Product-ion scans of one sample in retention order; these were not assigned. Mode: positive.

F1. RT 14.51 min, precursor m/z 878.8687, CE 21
- vs [above 70% of base peak]: 203.0855
- m [10-30%]: 871.0817, 439.0619, 257.2307, 189.8943, 161.8234

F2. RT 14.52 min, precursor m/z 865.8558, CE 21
- vs [above 70% of base peak]: 102.1278
- s [30-70%]: 649.8292, 604.9169, 604.7345, 496.8056, 331.1565, 244.1749, 223.2462, 175.8860, 130.9983

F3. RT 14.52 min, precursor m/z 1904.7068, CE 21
- vs [above 70% of base peak]: 1238.4557, 1203.4785, 830.0959, 767.0231, 737.1381, 524.5842, 375.1447, 315.5013, 313.0782, 292.3972

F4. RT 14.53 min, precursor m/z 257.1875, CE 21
- vs [above 70% of base peak]: 257.1875
- w [below 10%]: 202.0900, 196.0059, 195.0125, 194.0089, 89.0789

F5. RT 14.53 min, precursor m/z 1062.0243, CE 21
- vs [above 70% of base peak]: 1062.0232
- m [10-30%]: 683.8339, 457.7299, 364.1431, 315.2481, 291.1514, 271.9092, 138.9785

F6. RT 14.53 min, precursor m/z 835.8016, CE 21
- vs [above 70% of base peak]: 568.3040, 512.1131, 402.4302, 369.3500, 355.0704, 239.0944, 172.1695
- s [30-70%]: 190.7742, 102.0213, 100.0851

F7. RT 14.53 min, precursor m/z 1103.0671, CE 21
- vs [above 70% of base peak]: 1103.0677
- w [below 10%]: 836.2217, 366.2172, 148.1080, 141.0493

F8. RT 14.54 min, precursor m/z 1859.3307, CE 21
- vs [above 70% of base peak]: 1188.8158, 1091.5314, 769.3014, 749.3231, 163.5523, 155.2703

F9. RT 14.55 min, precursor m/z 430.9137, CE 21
- vs [above 70% of base peak]: 158.9640
- m [10-30%]: 430.9150, 64.9774, 60.0808
- w [below 10%]: 311.2940, 294.9399, 208.9543, 199.0844, 125.9055, 98.9842

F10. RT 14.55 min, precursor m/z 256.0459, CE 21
- vs [above 70% of base peak]: 256.0461
- s [30-70%]: 194.0092
- w [below 10%]: 125.1073, 88.0758

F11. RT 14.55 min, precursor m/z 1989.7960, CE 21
- vs [above 70% of base peak]: 1379.0785, 1352.6902, 644.7725, 454.0943, 330.9268, 170.2605, 151.3214

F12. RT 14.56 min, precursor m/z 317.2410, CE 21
- vs [above 70% of base peak]: 102.1276
- w [below 10%]: 244.8427

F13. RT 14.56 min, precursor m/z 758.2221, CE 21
- vs [above 70% of base peak]: 299.0620
- s [30-70%]: 504.1075, 416.0374, 415.0371, 359.0292, 356.0698, 300.0621, 281.0514, 221.0846, 149.0450

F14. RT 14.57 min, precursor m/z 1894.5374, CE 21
- vs [above 70% of base peak]: 1648.9675, 1442.9771, 1085.6715, 1050.0532, 870.2205, 732.8774, 625.0387, 279.0915, 245.5623, 162.8270

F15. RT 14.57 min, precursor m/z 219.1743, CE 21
- vs [above 70% of base peak]: 219.1743
- w [below 10%]: 177.0912, 127.1709, 79.0753, 64.0108, 62.8967

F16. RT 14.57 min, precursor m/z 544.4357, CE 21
- vs [above 70% of base peak]: 445.3540, 422.3585, 158.9639, 135.0734, 88.1122

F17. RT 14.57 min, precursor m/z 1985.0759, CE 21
- vs [above 70% of base peak]: 1935.1885, 1089.1853, 812.3810, 511.7798, 337.9731

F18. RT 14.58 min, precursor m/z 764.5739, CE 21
- vs [above 70% of base peak]: 102.1276
- s [30-70%]: 764.5736

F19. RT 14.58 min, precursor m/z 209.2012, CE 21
- vs [above 70% of base peak]: 209.2010
- w [below 10%]: 167.0338, 149.0233

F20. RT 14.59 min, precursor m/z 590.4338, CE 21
- vs [above 70% of base peak]: 102.1278
- s [30-70%]: 590.4279
- m [10-30%]: 205.9583, 156.8401, 145.8332

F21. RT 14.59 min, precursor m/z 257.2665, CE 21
- vs [above 70% of base peak]: 257.2668
- w [below 10%]: 237.1195, 227.2255, 219.0276, 196.1516, 196.0048, 195.0130, 66.9452

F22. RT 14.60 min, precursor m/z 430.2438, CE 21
- vs [above 70% of base peak]: 158.9640
- s [30-70%]: 430.2435
- m [10-30%]: 60.0808
- w [below 10%]: 360.0269, 204.9193, 197.1323, 97.1082, 64.9775, 54.9078

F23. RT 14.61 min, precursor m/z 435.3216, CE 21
- vs [above 70% of base peak]: 435.3249
- m [10-30%]: 419.2500, 400.1868, 129.9372, 72.9519

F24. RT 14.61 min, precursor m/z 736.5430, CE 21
- vs [above 70% of base peak]: 736.5421
- m [10-30%]: 607.3911
- w [below 10%]: 679.3121, 663.4532, 551.3278, 495.2656, 434.0434, 368.6895, 106.0639, 84.9284

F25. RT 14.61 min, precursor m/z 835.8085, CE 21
- vs [above 70% of base peak]: 203.0852
- s [30-70%]: 370.3552, 369.3518, 172.1694
- m [10-30%]: 729.8938, 631.0197, 497.4170, 357.0669, 356.0717, 88.0942

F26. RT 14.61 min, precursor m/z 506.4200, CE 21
- vs [above 70% of base peak]: 466.0728, 363.9812, 303.0362, 292.9885, 182.1395, 116.1069, 88.1118
- s [30-70%]: 161.0316

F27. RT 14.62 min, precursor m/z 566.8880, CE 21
- vs [above 70% of base peak]: 430.9139, 327.3375, 283.2824, 282.2806, 158.9640
- s [30-70%]: 328.3405, 310.3303, 310.3098, 282.2984, 281.2947

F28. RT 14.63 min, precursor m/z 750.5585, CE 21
- vs [above 70% of base peak]: 88.1120
- s [30-70%]: 750.5583

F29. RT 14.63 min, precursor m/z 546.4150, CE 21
- vs [above 70% of base peak]: 156.1392
- s [30-70%]: 374.3141, 372.3909, 257.0773, 157.0522

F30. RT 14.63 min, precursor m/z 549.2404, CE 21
- vs [above 70% of base peak]: 413.2663
- s [30-70%]: 338.1819, 264.7075, 209.7966, 170.8688

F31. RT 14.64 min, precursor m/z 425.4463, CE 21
- vs [above 70% of base peak]: 405.3058, 377.2621, 284.7467, 277.2595, 204.9416, 138.1442, 84.8707, 80.0780, 64.9777, 58.9541

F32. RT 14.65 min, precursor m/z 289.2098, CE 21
- vs [above 70% of base peak]: 88.1121
- m [10-30%]: 247.2379, 204.9828, 201.0696

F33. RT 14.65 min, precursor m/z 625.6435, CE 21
- vs [above 70% of base peak]: 88.1121
- s [30-70%]: 625.6385, 513.2537
- m [10-30%]: 569.3213, 567.4362, 483.8070, 221.0846, 169.1960, 126.8269

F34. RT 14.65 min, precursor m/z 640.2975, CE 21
- vs [above 70% of base peak]: 102.1276
- m [10-30%]: 443.1271, 226.1251, 103.1312, 91.0024, 86.1073, 86.0568
- w [below 10%]: 168.8083

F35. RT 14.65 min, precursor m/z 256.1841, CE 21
- vs [above 70% of base peak]: 256.1841
- w [below 10%]: 194.0093, 125.1071, 88.0757

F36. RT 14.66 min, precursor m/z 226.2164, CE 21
- vs [above 70% of base peak]: 226.2166
- w [below 10%]: 223.8285, 208.1702, 184.1692, 164.8370, 154.1592, 126.1277, 100.1121, 86.0965, 79.0241

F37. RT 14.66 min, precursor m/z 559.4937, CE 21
- vs [above 70% of base peak]: 517.4464
- s [30-70%]: 475.4029, 345.9147, 219.2456, 211.8128, 122.0916, 103.8987, 72.9601, 64.9774

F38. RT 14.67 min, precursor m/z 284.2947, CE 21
- vs [above 70% of base peak]: 284.2947
- w [below 10%]: 88.0757

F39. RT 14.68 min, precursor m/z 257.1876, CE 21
- vs [above 70% of base peak]: 257.1876
- w [below 10%]: 208.8710, 196.0053, 195.0124, 194.0087, 160.1275, 102.8712

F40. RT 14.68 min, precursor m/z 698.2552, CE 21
- vs [above 70% of base peak]: 698.2544
- s [30-70%]: 369.1222, 295.1034, 239.0950, 225.0431, 221.0843
- m [10-30%]: 477.8915, 396.0523, 135.8547, 74.0530

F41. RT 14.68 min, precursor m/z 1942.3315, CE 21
- vs [above 70% of base peak]: 1892.2875, 992.2322, 581.3702, 522.5760, 500.7892, 446.7149, 330.4822, 225.7873, 174.3145, 162.7022

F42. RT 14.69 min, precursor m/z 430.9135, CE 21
- vs [above 70% of base peak]: 158.9640
- m [10-30%]: 430.9134
- w [below 10%]: 210.9502, 208.9532, 137.8501, 105.9754, 98.9842, 78.0211, 64.9775, 60.0808

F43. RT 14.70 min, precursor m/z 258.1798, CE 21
- vs [above 70% of base peak]: 258.1792
- m [10-30%]: 196.0050

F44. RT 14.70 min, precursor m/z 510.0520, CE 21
- vs [above 70% of base peak]: 375.0544, 352.9420, 69.0466, 59.9487

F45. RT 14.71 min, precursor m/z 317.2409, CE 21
- vs [above 70% of base peak]: 102.1277
- m [10-30%]: 283.2394
- w [below 10%]: 273.1900, 264.0204, 183.2279

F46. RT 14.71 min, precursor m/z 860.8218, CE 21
- vs [above 70% of base peak]: 369.3512
- m [10-30%]: 789.0690, 782.8384, 732.6405, 482.0075, 312.0692, 257.2240

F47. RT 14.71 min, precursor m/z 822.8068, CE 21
- vs [above 70% of base peak]: 369.3517
- s [30-70%]: 202.0897
- m [10-30%]: 622.7027, 510.2479, 161.9494, 125.8655

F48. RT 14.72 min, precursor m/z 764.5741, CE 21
- vs [above 70% of base peak]: 102.1277
- s [30-70%]: 764.5738

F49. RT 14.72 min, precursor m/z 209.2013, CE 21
- vs [above 70% of base peak]: 209.2010
- w [below 10%]: 167.0336, 149.0231

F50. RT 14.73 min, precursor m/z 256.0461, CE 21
- vs [above 70% of base peak]: 256.0459
- s [30-70%]: 194.0093
- w [below 10%]: 125.1074

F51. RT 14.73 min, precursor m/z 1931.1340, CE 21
- vs [above 70% of base peak]: 1514.1813, 1388.4706, 1175.1843, 427.4764, 363.7477, 328.5166, 316.9987, 267.7798, 170.9677, 154.8317

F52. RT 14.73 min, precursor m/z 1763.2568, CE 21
- vs [above 70% of base peak]: 903.2863, 760.1238, 273.2137, 256.2370, 159.2741, 155.3404, 151.2242

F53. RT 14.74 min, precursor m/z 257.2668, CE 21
- vs [above 70% of base peak]: 257.2669
- w [below 10%]: 196.0050, 195.0126, 194.0101, 69.0364

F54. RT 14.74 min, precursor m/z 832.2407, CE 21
- vs [above 70% of base peak]: 832.2383
- s [30-70%]: 355.0695
- m [10-30%]: 359.0282, 299.0616, 281.0511, 221.0845
- w [below 10%]: 429.0873, 415.0362, 239.0948, 149.0446

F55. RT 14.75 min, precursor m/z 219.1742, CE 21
- vs [above 70% of base peak]: 219.1743
- w [below 10%]: 203.0708, 177.0907, 75.8811

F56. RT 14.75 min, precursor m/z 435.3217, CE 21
- vs [above 70% of base peak]: 435.3241
- s [30-70%]: 202.0898, 178.7838
- m [10-30%]: 214.9404, 183.9741, 138.0885

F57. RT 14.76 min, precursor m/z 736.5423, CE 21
- vs [above 70% of base peak]: 736.5418
- m [10-30%]: 663.4545, 607.3920
- w [below 10%]: 723.7629, 624.9994, 551.3273, 518.3071, 495.2646, 377.2481, 340.3615

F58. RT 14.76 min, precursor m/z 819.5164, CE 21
- vs [above 70% of base peak]: 156.1744
- s [30-70%]: 619.0517, 271.2155, 154.0455, 86.9455

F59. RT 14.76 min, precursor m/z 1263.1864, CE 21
- vs [above 70% of base peak]: 1263.1954
- m [10-30%]: 893.3415, 860.9149, 791.6571, 550.5168, 154.8183

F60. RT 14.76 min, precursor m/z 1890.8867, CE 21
- vs [above 70% of base peak]: 203.0850
- m [10-30%]: 1510.9169, 1134.2488, 447.9680, 429.3313, 371.6148, 324.8879, 232.0137, 184.1289, 169.8795

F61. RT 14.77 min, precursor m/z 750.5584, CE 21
- vs [above 70% of base peak]: 88.1120
- s [30-70%]: 750.5580

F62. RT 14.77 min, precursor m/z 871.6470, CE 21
- vs [above 70% of base peak]: 209.2012
- m [10-30%]: 642.5679, 259.9375, 166.1576, 139.1724, 127.1144, 117.9288, 109.0925, 107.1074

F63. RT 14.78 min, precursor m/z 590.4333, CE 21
- vs [above 70% of base peak]: 102.1276
- s [30-70%]: 590.4334
- m [10-30%]: 443.1773, 284.8647, 178.0609, 101.8579, 85.9535, 67.9707

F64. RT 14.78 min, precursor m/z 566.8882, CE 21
- vs [above 70% of base peak]: 158.9642
- s [30-70%]: 430.9136, 328.3411, 327.3376, 310.3108, 309.3272, 300.3089, 299.3060, 283.2809, 282.2794

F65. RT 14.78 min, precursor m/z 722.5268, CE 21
- vs [above 70% of base peak]: 722.5269
- m [10-30%]: 663.4521, 607.3895, 551.3282
- w [below 10%]: 495.2668, 258.8847, 216.8388, 215.8195, 208.2524, 202.0896

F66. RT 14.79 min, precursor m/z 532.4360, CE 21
- vs [above 70% of base peak]: 142.1226
- m [10-30%]: 331.0799, 195.1119, 176.1297, 147.0576, 129.1315, 96.8650, 80.9477

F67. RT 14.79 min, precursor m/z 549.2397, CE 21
- vs [above 70% of base peak]: 413.2639, 359.3234, 342.7508, 259.1815, 235.7384
- s [30-70%]: 527.8425, 137.8550, 103.1336

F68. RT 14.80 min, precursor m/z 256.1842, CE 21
- vs [above 70% of base peak]: 256.1841
- w [below 10%]: 194.0092, 125.1072, 88.0757

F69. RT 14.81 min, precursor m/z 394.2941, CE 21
- vs [above 70% of base peak]: 209.1175, 150.0272, 149.0230
- s [30-70%]: 394.2990, 335.3696, 224.1228

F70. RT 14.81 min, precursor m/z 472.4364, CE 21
- vs [above 70% of base peak]: 102.1277
- s [30-70%]: 445.7424, 262.9861, 222.8242, 212.1254, 101.0425, 70.1020

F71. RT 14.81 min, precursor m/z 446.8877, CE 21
- vs [above 70% of base peak]: 174.9380
- s [30-70%]: 414.0654, 353.0085, 291.1632, 149.0463, 149.0237, 94.8774, 85.0243, 57.0701

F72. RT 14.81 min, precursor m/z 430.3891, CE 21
- vs [above 70% of base peak]: 158.9640
- m [10-30%]: 64.9775, 60.0807
- w [below 10%]: 430.3889, 360.0288, 332.9815, 273.7271, 226.8093, 224.1601, 98.9843

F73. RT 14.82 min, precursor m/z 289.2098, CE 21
- vs [above 70% of base peak]: 88.1120
- m [10-30%]: 263.8279, 181.0193, 72.9129

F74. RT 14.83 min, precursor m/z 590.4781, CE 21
- vs [above 70% of base peak]: 102.1277
- m [10-30%]: 560.4958, 547.0795, 496.1837, 462.1177, 451.1620, 281.6883, 203.7857, 178.1581, 120.8907

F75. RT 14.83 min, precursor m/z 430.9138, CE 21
- vs [above 70% of base peak]: 158.9640
- m [10-30%]: 430.9156
- w [below 10%]: 336.3817, 295.7556, 98.9842, 75.9040, 69.9286, 64.9775, 60.0809, 54.9557

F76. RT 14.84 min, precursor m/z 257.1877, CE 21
- vs [above 70% of base peak]: 257.1874
- w [below 10%]: 196.0053, 195.0125, 121.9675, 69.9220

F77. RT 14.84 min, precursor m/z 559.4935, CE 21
- vs [above 70% of base peak]: 517.4464
- s [30-70%]: 475.3998, 424.2625, 225.1790, 199.9074, 101.9485, 78.0664

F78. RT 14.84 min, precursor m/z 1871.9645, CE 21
- vs [above 70% of base peak]: 203.0852
- m [10-30%]: 1390.3656, 734.6191, 512.4469, 470.3067, 402.4015, 209.3024, 202.5273, 168.8552

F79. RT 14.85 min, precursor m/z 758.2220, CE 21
- vs [above 70% of base peak]: 758.2214
- m [10-30%]: 503.1074, 415.0367, 359.0291, 355.0700, 299.0617, 281.0516
- w [below 10%]: 429.0883, 221.0842, 149.0452

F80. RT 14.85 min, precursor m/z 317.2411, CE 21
- vs [above 70% of base peak]: 102.1277
- w [below 10%]: 279.9478, 234.7777, 98.0141

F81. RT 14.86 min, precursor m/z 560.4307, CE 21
- vs [above 70% of base peak]: 170.1540
- s [30-70%]: 531.8251, 518.4492, 319.1450, 237.8370, 199.8854, 158.9638, 155.0441, 110.9574

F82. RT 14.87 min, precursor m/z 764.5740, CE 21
- vs [above 70% of base peak]: 102.1276
- s [30-70%]: 764.5739

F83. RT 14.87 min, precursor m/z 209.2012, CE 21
- vs [above 70% of base peak]: 209.2011
- w [below 10%]: 167.0341, 149.0233

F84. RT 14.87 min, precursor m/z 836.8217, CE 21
- vs [above 70% of base peak]: 369.3517
- w [below 10%]: 402.3913, 350.3557, 329.0241, 243.2112, 198.9417, 161.1324, 147.1168

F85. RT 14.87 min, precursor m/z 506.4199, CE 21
- vs [above 70% of base peak]: 116.1068
- s [30-70%]: 371.8909, 121.9457, 65.0977

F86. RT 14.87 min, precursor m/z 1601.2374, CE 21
- vs [above 70% of base peak]: 1410.2216, 1139.7272, 1106.0535, 1007.7679, 777.3365, 707.0460, 425.5071, 327.4343, 282.4995, 235.3874

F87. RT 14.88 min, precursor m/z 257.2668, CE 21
- vs [above 70% of base peak]: 257.2668
- w [below 10%]: 241.0908, 226.2668, 207.0665, 202.2142, 196.0046, 195.0128, 129.0951, 116.9137, 91.0582

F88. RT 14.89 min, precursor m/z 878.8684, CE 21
- vs [above 70% of base peak]: 878.8783, 616.3384, 230.0469, 192.9556, 157.9145

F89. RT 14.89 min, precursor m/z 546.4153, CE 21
- vs [above 70% of base peak]: 156.1383
- s [30-70%]: 470.6840, 272.8490, 229.0804, 62.9663

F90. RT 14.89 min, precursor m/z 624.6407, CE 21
- vs [above 70% of base peak]: 88.1119
- s [30-70%]: 513.2552
- m [10-30%]: 607.0718, 569.3187, 523.5973, 252.7865, 102.9494, 73.0487

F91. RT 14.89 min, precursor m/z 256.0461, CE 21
- vs [above 70% of base peak]: 256.0461
- s [30-70%]: 194.0092
- m [10-30%]: 125.1074
- w [below 10%]: 174.1061, 88.0757

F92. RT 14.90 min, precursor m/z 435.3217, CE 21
- vs [above 70% of base peak]: 435.3253
- m [10-30%]: 370.8170, 317.0837, 225.0478

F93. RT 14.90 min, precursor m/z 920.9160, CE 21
- vs [above 70% of base peak]: 102.1276
- w [below 10%]: 638.6797, 468.5699, 341.7231, 319.9119, 230.1513, 179.9808, 139.0095, 96.0099

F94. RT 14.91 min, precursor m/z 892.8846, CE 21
- vs [above 70% of base peak]: 713.8823, 625.0399, 272.1833, 266.8782, 240.9862, 206.8805

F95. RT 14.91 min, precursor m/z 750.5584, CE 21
- vs [above 70% of base peak]: 88.1121
- s [30-70%]: 750.5585

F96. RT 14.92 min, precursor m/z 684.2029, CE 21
- vs [above 70% of base peak]: 684.2024
- s [30-70%]: 429.0891
- m [10-30%]: 359.0284, 355.0706, 341.0180
- w [below 10%]: 285.0091, 281.0502, 225.0428, 221.0838, 149.0447

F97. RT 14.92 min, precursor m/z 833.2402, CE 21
- vs [above 70% of base peak]: 355.0710, 172.1696
- s [30-70%]: 747.4952, 409.1479, 357.0673, 356.0709, 299.0612, 281.0505, 221.0845, 170.1540

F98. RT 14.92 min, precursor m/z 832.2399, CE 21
- vs [above 70% of base peak]: 832.2375
- s [30-70%]: 355.0697
- m [10-30%]: 359.0271, 299.0622, 281.0510, 221.0843
- w [below 10%]: 652.1810, 554.4783, 239.0957, 149.0452

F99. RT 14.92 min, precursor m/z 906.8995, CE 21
- vs [above 70% of base peak]: 359.0293, 355.0697
- s [30-70%]: 772.1446, 665.8798, 429.0892, 403.8821, 287.6977, 223.9489, 102.1280

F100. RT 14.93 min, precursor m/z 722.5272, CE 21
- vs [above 70% of base peak]: 722.5262
- s [30-70%]: 663.4531
- m [10-30%]: 607.3897, 551.3273
- w [below 10%]: 638.3629, 505.4588, 495.2653, 494.4511, 150.1252

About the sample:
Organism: Homo sapiens; human cytomegalovirus
Mass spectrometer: Thermo Orbitrap Exploris 240
Study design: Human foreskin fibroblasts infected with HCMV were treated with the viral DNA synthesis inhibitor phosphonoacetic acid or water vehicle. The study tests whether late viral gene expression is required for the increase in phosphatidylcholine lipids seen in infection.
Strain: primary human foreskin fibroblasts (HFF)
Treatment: HCMV infection with vehicle (water)
Time: 72 hours post infection
Method: positive mode, reversed phase C18
Material: cultured primary fibroblast cells
Study: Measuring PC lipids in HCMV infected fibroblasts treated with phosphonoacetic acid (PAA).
